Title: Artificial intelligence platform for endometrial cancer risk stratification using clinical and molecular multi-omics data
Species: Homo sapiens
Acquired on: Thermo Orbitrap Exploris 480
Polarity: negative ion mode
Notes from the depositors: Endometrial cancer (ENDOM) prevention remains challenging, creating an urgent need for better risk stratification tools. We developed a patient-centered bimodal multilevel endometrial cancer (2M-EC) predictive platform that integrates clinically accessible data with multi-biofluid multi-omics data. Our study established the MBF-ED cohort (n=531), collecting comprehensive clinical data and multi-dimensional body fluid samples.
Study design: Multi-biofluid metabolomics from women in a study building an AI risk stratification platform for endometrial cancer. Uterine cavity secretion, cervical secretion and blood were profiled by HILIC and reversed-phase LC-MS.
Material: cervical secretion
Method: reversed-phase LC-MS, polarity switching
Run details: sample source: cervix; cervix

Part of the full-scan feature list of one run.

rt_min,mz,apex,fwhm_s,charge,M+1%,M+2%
10.13,594.482,2.5e5,14,-,-,-
10.14,84.028,7.7e5,40,-,-,-
10.14,855.586,7.0e5,8,-,-,-
10.14,158.967,4.1e5,11,-,-,-
10.14,815.485,4.0e5,3,1,55,-
10.16,363.327,2.9e6,3,1,27,-
10.16,654.579,4.8e5,9,-,-,-
10.16,885.435,4.3e5,4,-,-,-
10.16,92.838,3.1e5,12,-,-,-
10.16,416.761,3.0e5,15,-,-,-
10.17,381.337,2.2e6,5,1,27,-
10.17,381.373,1.4e6,5,1,29,-
10.17,495.315,9.9e5,4,1,27,-
10.17,331.284,2.6e5,19,-,-,-
10.18,750.507,1.6e6,10,-,-,-
10.18,505.335,1.1e6,5,1,36,-
10.18,985.474,6.1e5,5,1,73,-
10.18,794.572,4.2e5,5,-,-,-
10.18,79.957,4.2e5,9,-,-,-
10.18,529.462,4.0e5,5,-,-,-
10.19,98.507,2.0e6,8,-,-,-
10.19,468.303,1.5e6,5,1,18,-
10.19,389.342,8.4e5,3,-,-,-
10.19,796.586,5.8e5,11,1,78,-
10.19,439.379,5.4e5,4,-,-,-
10.19,98.618,5.4e5,8,-,-,-
10.19,886.665,4.0e5,7,-,-,-
10.20,762.507,9.5e5,5,1,46,-
10.20,355.322,4.3e5,4,-,-,-
10.20,158.984,4.2e5,19,-,-,-
10.20,917.539,3.6e5,9,-,-,-
10.20,84.022,3.1e5,22,-,-,-
10.20,815.519,2.7e5,5,-,-,-
10.20,110.976,2.7e5,19,-,-,-
10.21,751.510,6.9e5,13,1,41,-
10.21,221.085,2.9e5,5,-,-,-
10.21,687.398,2.9e5,7,-,-,-
10.21,451.325,2.9e5,17,-,-,-
10.22,770.513,6.5e5,4,1,56,-
10.22,697.481,4.1e5,18,-,-,-
10.22,791.542,3.6e5,6,-,-,-
10.22,551.468,2.7e5,13,-,-,-
10.22,445.369,2.7e5,3,-,-,-
10.23,870.621,8.7e5,13,1,57,-
10.23,840.531,3.7e5,7,-,-,-
10.24,96.960,3.0e6,11,-,-,-
10.24,867.553,2.4e6,7,1,57,24
10.24,841.496,1.7e6,3,1,57,-
10.24,559.473,8.1e5,22,-,-,-
10.24,736.491,4.9e5,5,-,-,-
10.24,791.485,4.1e5,6,-,-,-
10.24,641.511,3.4e5,7,-,-,-
10.25,100.935,1.7e6,4,1,9,-
10.25,711.497,1.2e6,10,1,45,-
10.25,139.010,3.4e5,8,-,-,-
10.25,595.494,2.8e5,5,-,-,-
10.27,685.481,2.4e6,7,1,42,13
10.27,671.466,6.7e5,7,1,34,-
10.27,158.967,4.2e5,5,-,-,-
10.27,569.478,2.7e5,2,-,-,-
10.28,479.320,1.5e6,5,1,32,-
10.28,726.544,6.1e5,9,1,51,-
10.28,79.957,4.2e5,5,-,-,-
10.28,429.374,2.7e5,5,-,-,-
10.29,395.389,5.1e5,5,1,37,-
10.29,797.535,3.8e5,7,1,48,-
10.29,752.559,3.5e5,7,1,66,-
10.30,841.537,2.5e6,5,1,58,-
10.30,235.101,3.8e5,6,-,-,-
10.30,814.516,2.9e5,8,-,-,-
10.31,700.528,1.9e6,5,1,35,8
10.31,248.973,3.7e5,27,-,-,-
10.31,115.915,3.4e5,9,-,-,-
10.31,844.518,3.0e5,6,-,-,-
10.32,738.508,1.8e6,4,1,36,-
10.32,472.346,1.7e6,4,1,21,-
10.32,425.363,1.1e6,4,1,28,-
10.32,351.327,7.6e5,3,1,30,-
10.32,867.512,5.7e5,4,-,-,-
10.32,839.561,4.5e5,8,-,-,-
10.32,560.476,2.9e5,26,-,-,-
10.33,767.486,9.9e5,6,1,45,-
10.33,899.612,4.5e5,8,-,-,-
10.33,661.438,4.4e5,7,1,67,-
10.33,90.835,3.7e5,5,-,-,-
10.34,863.556,7.8e5,12,-,-,-
10.34,423.421,5.5e5,7,1,36,-
10.35,446.331,7.4e5,5,1,38,-
10.35,84.724,4.2e5,4,-,-,-
10.35,862.435,4.1e5,3,-,-,-
10.35,457.309,3.8e5,7,1,38,-
10.35,100.941,3.3e5,10,-,-,-
10.37,325.311,1.9e6,3,1,24,-
10.37,117.919,1.5e6,11,-,-,-
10.37,791.517,8.0e5,4,1,61,-
10.37,100.929,6.4e5,12,-,-,-
10.37,405.314,4.1e5,8,1,31,-
10.38,862.553,2.9e6,11,-,-,-
10.38,598.516,2.9e6,5,1,41,10
10.38,893.565,1.3e6,7,1,61,-
